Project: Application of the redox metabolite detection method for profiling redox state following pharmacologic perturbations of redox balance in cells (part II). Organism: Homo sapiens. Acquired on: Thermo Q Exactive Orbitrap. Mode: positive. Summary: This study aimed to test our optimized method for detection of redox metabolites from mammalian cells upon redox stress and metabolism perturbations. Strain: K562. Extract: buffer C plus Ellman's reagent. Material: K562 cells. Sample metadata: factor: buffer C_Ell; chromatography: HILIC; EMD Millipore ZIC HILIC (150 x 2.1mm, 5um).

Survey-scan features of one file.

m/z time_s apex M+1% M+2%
431.383 340 1.7e5 - -
168.090 340 1.0e5 - -
193.133 340 1.0e5 - -
203.183 340 8.6e4 - -
477.151 340 7.9e4 - -
168.011 340 7.4e4 - -
358.198 340 6.8e4 - -
194.140 340 5.9e4 - -
132.107 342 5.8e5 - -
284.098 342 4.2e5 - -
195.122 342 3.8e5 - -
160.097 342 3.1e5 - -
177.058 342 1.7e5 - -
269.124 342 1.5e5 - -
159.117 342 1.1e5 - -
514.311 342 1.1e5 - -
537.165 342 1.1e5 - -
826.923 342 1.1e5 - -
184.073 342 1.0e5 - -
344.227 342 8.4e4 - -
400.243 342 8.3e4 - -
121.039 342 5.9e4 - -
408.971 344 3.6e5 - -
858.895 344 2.8e5 - -
86.093 344 2.5e5 - -
116.070 344 2.5e5 - -
391.284 344 2.0e5 - -
193.154 344 1.6e5 - -
189.087 344 1.5e5 - -
86.118 344 1.5e5 - -
138.116 344 1.4e5 - -
808.582 344 1.4e5 - -
312.110 344 1.4e5 - -
444.270 344 1.3e5 - -
136.021 344 1.3e5 - -
120.055 344 1.3e5 - -
554.334 344 1.3e5 - -
330.008 344 1.2e5 - -
350.181 344 1.1e5 - -
251.185 344 1.0e5 - -
106.086 344 9.9e4 - -
748.613 344 9.8e4 - -
144.023 344 9.4e4 - -
84.081 344 7.0e4 - -
440.942 346 8.7e5 - -
92.110 346 7.9e5 - -
194.084 346 6.3e5 - -
133.099 346 5.0e5 - -
86.099 346 4.7e5 - -
332.330 346 3.0e5 - -
342.169 346 2.5e5 - -
137.046 346 2.1e5 - -
371.236 346 1.9e5 - -
177.113 346 1.5e5 - -
610.183 346 1.3e5 - -
814.685 346 1.1e5 - -
203.081 346 1.1e5 - -
426.304 346 9.9e4 - -
163.075 346 7.0e4 - -
469.436 346 6.2e4 - -
176.066 349 5.2e5 - -
118.080 349 4.4e5 - -
118.052 349 3.2e5 - -
132.060 349 3.0e5 - -
433.330 349 2.5e5 - -
321.201 349 2.4e5 - -
87.093 349 1.9e5 - -
432.237 349 1.8e5 - -
115.075 349 1.6e5 - -
86.075 349 1.4e5 - -
710.198 349 9.9e4 - -
132.310 349 9.8e4 - -
859.898 349 9.2e4 - -
91.054 349 6.5e4 - -
199.180 351 4.3e5 - -
425.300 351 3.2e5 - -
288.191 351 2.9e5 - -
134.108 351 2.7e5 - -
132.143 351 2.6e5 - -
193.095 351 2.1e5 - -
416.260 351 1.9e5 - -
118.078 351 1.9e5 - -
118.096 351 1.8e5 - -
252.101 351 1.4e5 - -
236.124 351 1.3e5 - -
132.119 351 1.2e5 - -
118.262 351 1.0e5 - -
177.127 353 2.8e5 - -
263.076 353 2.0e5 - -
594.019 353 1.7e5 - -
441.946 353 1.7e5 - -
257.147 353 1.4e5 - -
532.384 353 1.4e5 - -
782.566 353 1.3e5 - -
201.087 353 8.2e4 - -
684.200 353 7.1e4 - -
178.122 355 1.2e5 - -
630.953 355 1.2e5 - -
122.096 355 8.9e4 - -
652.936 355 8.3e4 - -
98.984 355 6.7e4 - -
104.053 357 1.0e6 - -
176.139 357 2.0e5 - -
118.074 357 1.3e5 - -
126.066 357 1.1e5 - -
704.576 357 1.1e5 - -
438.378 357 9.7e4 - -
664.460 357 9.5e4 - -
304.247 357 8.8e4 - -
258.108 359 1.5e5 - -
358.233 359 1.2e5 - -
374.062 359 1.2e5 - -
172.152 359 1.1e5 - -
328.011 359 1.0e5 - -
383.399 359 9.8e4 - -
808.581 359 8.5e4 - -
176.092 359 8.3e4 - -
265.179 359 8.1e4 - -
415.210 359 6.1e4 - -
229.154 359 5.6e4 - -
174.123 362 6.6e5 - -
421.335 362 1.5e5 - -
464.373 362 1.2e5 - -
142.050 362 6.4e4 - -
90.066 364 4.1e5 - -
150.052 364 3.8e5 - -
171.028 364 3.8e5 - -
287.118 364 3.6e5 - -
194.022 364 3.2e5 - -
156.077 364 3.1e5 - -
205.086 364 3.0e5 - -
150.063 364 2.6e5 - -
156.051 364 2.2e5 - -
188.061 364 2.1e5 - -
89.107 364 1.6e5 - -
140.068 364 1.5e5 - -
105.056 364 1.1e5 - -
399.249 364 9.7e4 - -
373.143 364 7.3e4 - -
383.217 364 5.4e4 - -
205.019 364 5.2e4 - -
249.060 366 5.2e5 - -
118.065 366 4.6e5 - -
151.058 366 4.0e5 - -
158.081 366 3.5e5 - -
337.161 366 3.0e5 - -
170.060 366 2.4e5 - -
645.032 366 2.1e5 38 -
206.094 366 1.9e5 - -
178.130 366 1.7e5 - -
151.056 366 1.6e5 - -
215.131 366 1.6e5 - -
340.267 366 1.5e5 - -
106.048 366 1.5e5 - -
143.073 366 1.3e5 - -
155.068 366 1.3e5 - -
195.101 366 1.2e5 - -
130.065 366 1.2e5 - -
420.223 366 1.1e5 - -
109.063 366 1.1e5 - -
117.057 366 1.1e5 - -
189.067 366 1.0e5 - -
203.139 366 1.0e5 - -
166.107 366 9.7e4 - -
610.183 366 9.7e4 - -
115.021 366 9.1e4 - -
142.065 366 6.7e4 - -
98.984 366 6.6e4 - -
209.153 366 6.4e4 - -
138.048 368 1.0e6 - -
159.091 368 7.6e5 - -
144.081 368 4.8e5 - -
150.052 368 4.3e5 - -
160.108 368 4.0e5 - -
132.081 368 3.3e5 - -
87.026 368 2.1e5 - -
431.168 368 2.1e5 - -
198.104 368 1.5e5 - -
177.113 368 1.4e5 - -
105.037 368 1.4e5 - -
185.165 368 1.3e5 - -
388.189 368 1.1e5 - -
372.065 368 1.1e5 - -
560.469 368 8.7e4 - -
654.951 368 8.2e4 - -
120.055 368 7.6e4 - -
245.051 368 7.0e4 - -
358.294 368 5.8e4 - -
154.086 368 5.7e4 - -
150.053 370 3.0e5 - -
299.118 370 2.4e5 - -
205.087 370 2.0e5 - -
158.068 370 1.4e5 - -
119.085 370 1.2e5 - -
183.078 370 1.0e5 - -
509.217 370 9.9e4 - -
150.107 370 9.9e4 - -
97.991 370 9.0e4 - -
208.118 370 8.8e4 - -
667.013 370 7.9e4 - -
118.081 370 7.1e4 - -
74.024 370 7.0e4 - -
304.248 370 6.6e4 - -
193.133 370 6.4e4 - -
674.011 370 6.4e4 - -
684.200 370 5.9e4 - -
168.077 372 4.2e5 - -
178.086 372 3.3e5 - -
238.115 372 1.5e5 - -
136.021 372 1.2e5 - -
185.064 372 1.0e5 - -
436.341 372 8.8e4 - -
460.269 372 6.6e4 - -
146.081 372 6.5e4 - -
444.331 372 5.6e4 - -
189.087 372 5.6e4 - -
138.055 375 5.8e5 - -
162.998 375 1.5e5 - -
174.998 375 1.2e5 - -
783.570 375 7.3e4 - -
725.169 375 4.5e4 - -
182.190 377 1.8e5 - -
601.334 377 1.3e5 - -
234.982 377 1.0e5 - -
285.199 377 1.0e5 - -
140.002 377 1.0e5 - -
159.065 377 8.6e4 - -
264.155 379 2.1e5 - -
202.071 379 1.7e5 - -
199.063 379 1.5e5 - -
270.217 379 1.3e5 - -
569.985 379 1.1e5 - -
165.051 379 1.1e5 - -
141.066 381 5.2e5 - -
257.053 381 3.6e5 - -
174.014 381 3.3e5 - -
184.060 381 2.4e5 - -
303.056 381 1.5e5 - -
198.087 381 1.4e5 - -
227.102 381 1.1e5 - -
262.128 383 7.2e5 - -
709.196 383 4.4e5 46 -
244.079 383 3.9e5 - -
423.187 383 3.6e5 - -
413.141 383 3.5e5 - -
170.117 383 3.2e5 - -
115.123 383 3.1e5 - -
806.939 383 2.3e5 30 -
255.108 383 2.3e5 - -
375.031 383 2.0e5 - -
203.102 383 1.7e5 - -
253.129 383 1.6e5 - -
230.113 383 1.5e5 - -
181.053 383 1.4e5 - -
186.087 383 9.8e4 - -
838.161 383 7.0e4 - -
282.221 383 5.7e4 - -
174.992 383 4.9e4 - -
102.055 385 8.8e5 - -
123.055 385 7.8e5 - -
776.965 385 7.8e5 - -
675.084 385 7.2e5 33 -
120.065 385 6.9e5 - -
600.074 385 6.1e5 - -
171.076 385 4.7e5 - -
245.149 385 3.7e5 - -
204.043 385 3.7e5 - -
174.076 385 3.5e5 - -
371.192 385 2.8e5 - -
131.047 385 2.6e5 - -
196.097 385 2.0e5 - -
306.117 385 1.9e5 - -
86.060 385 1.9e5 - -
630.048 385 1.8e5 - -
161.092 385 1.7e5 - -
142.069 385 1.6e5 - -
201.087 385 1.4e5 - -
146.081 385 1.3e5 - -
90.055 385 1.2e5 - -
217.118 385 1.2e5 - -
307.064 385 1.2e5 - -
164.092 385 1.1e5 - -
244.092 385 1.0e5 - -
187.071 385 1.0e5 - -
128.070 385 9.5e4 - -
747.607 385 9.1e4 - -
271.038 385 8.9e4 - -
147.076 385 8.6e4 - -
156.065 385 8.3e4 - -
440.267 385 8.2e4 - -
622.055 385 7.3e4 - -
101.107 385 6.6e4 - -
170.129 385 5.6e4 - -
308.068 385 4.7e4 - -
190.107 388 8.7e5 11 -
168.011 388 5.1e5 - -
159.076 388 4.3e5 - -
172.060 388 4.0e5 - -
143.081 388 2.2e5 - -
559.997 388 2.0e5 - -
144.065 388 2.0e5 - -
237.086 388 2.0e5 - -
260.160 388 1.6e5 - -
201.123 388 1.2e5 - -
176.037 388 1.2e5 - -
236.112 388 1.1e5 - -
285.082 388 9.9e4 - -
445.977 388 9.8e4 - -
142.050 388 9.5e4 - -
222.133 388 9.2e4 - -
175.108 388 7.9e4 - -
225.098 388 7.4e4 - -
383.217 388 5.9e4 - -
477.151 388 5.8e4 - -
167.106 388 4.6e4 - -
119.016 390 5.8e5 - -
410.968 390 4.1e5 - -
222.097 390 1.7e5 - -
540.012 390 1.6e5 - -
186.076 390 1.3e5 - -
136.043 390 1.0e5 - -
337.030 390 1.0e5 - -
620.435 390 8.9e4 - -
561.993 390 8.9e4 - -
347.036 390 8.8e4 - -
150.112 390 6.3e4 - -
246.094 390 5.9e4 - -
434.334 390 5.2e4 - -
148.060 392 5.6e5 - -
448.363 392 1.6e5 - -
184.181 392 1.3e5 - -
106.050 392 1.2e5 - -
436.341 392 8.2e4 - -
438.378 392 7.8e4 - -
130.061 392 7.8e4 - -
267.154 392 7.7e4 - -
232.117 392 7.2e4 - -
185.165 392 6.7e4 - -
364.136 392 5.4e4 - -
394.352 392 4.7e4 - -
283.175 392 4.6e4 - -
258.108 394 1.6e5 - -
170.081 394 1.2e5 - -
121.039 394 1.2e5 - -
224.113 394 1.1e5 - -
192.024 394 1.1e5 - -
250.139 394 8.4e4 - -
188.092 394 8.2e4 - -
114.055 394 5.3e4 - -
194.140 394 5.2e4 - -
652.030 394 4.4e4 - -
205.082 396 9.5e5 7 -
227.064 396 4.2e5 - -
188.055 396 4.2e5 - -
151.096 396 1.3e5 - -
285.200 396 1.1e5 - -
238.180 396 5.6e4 - -
318.165 396 5.3e4 - -
139.112 396 5.0e4 - -
205.104 398 5.7e5 - -
145.072 398 2.5e5 - -
428.275 398 1.5e5 - -
228.083 398 1.2e5 - -
172.133 398 1.2e5 - -
245.076 398 1.1e5 - -
346.054 398 6.2e4 - -
245.058 398 5.9e4 - -
357.282 398 5.6e4 - -
169.122 398 5.1e4 - -
250.079 398 4.6e4 - -
142.123 398 4.4e4 - -
152.057 401 1.0e6 5 -
203.139 401 9.3e5 10 -
191.102 401 8.6e5 7 -
243.060 401 6.4e5 - -
267.058 401 4.6e5 - -
90.091 401 2.5e5 - -
74.024 401 9.1e4 - -
159.149 401 8.6e4 - -
160.097 401 6.2e4 - -
173.092 401 5.1e4 - -
195.995 401 5.1e4 - -
198.112 401 4.7e4 - -
98.984 401 4.5e4 - -
157.061 403 9.8e5 7 -
160.017 403 7.0e5 - -
213.084 403 1.4e5 - -
162.112 403 1.2e5 - -
214.118 403 8.9e4 - -
217.154 403 8.0e4 - -
304.247 403 6.1e4 - -
256.175 403 4.8e4 - -
135.080 403 4.7e4 - -
261.144 405 1.0e6 10 -
165.066 405 9.7e5 9 -
339.263 405 7.1e5 22 -
144.982 405 3.9e5 - -
295.128 405 2.0e5 - -
146.980 405 1.8e5 - -
431.384 405 1.7e5 - -
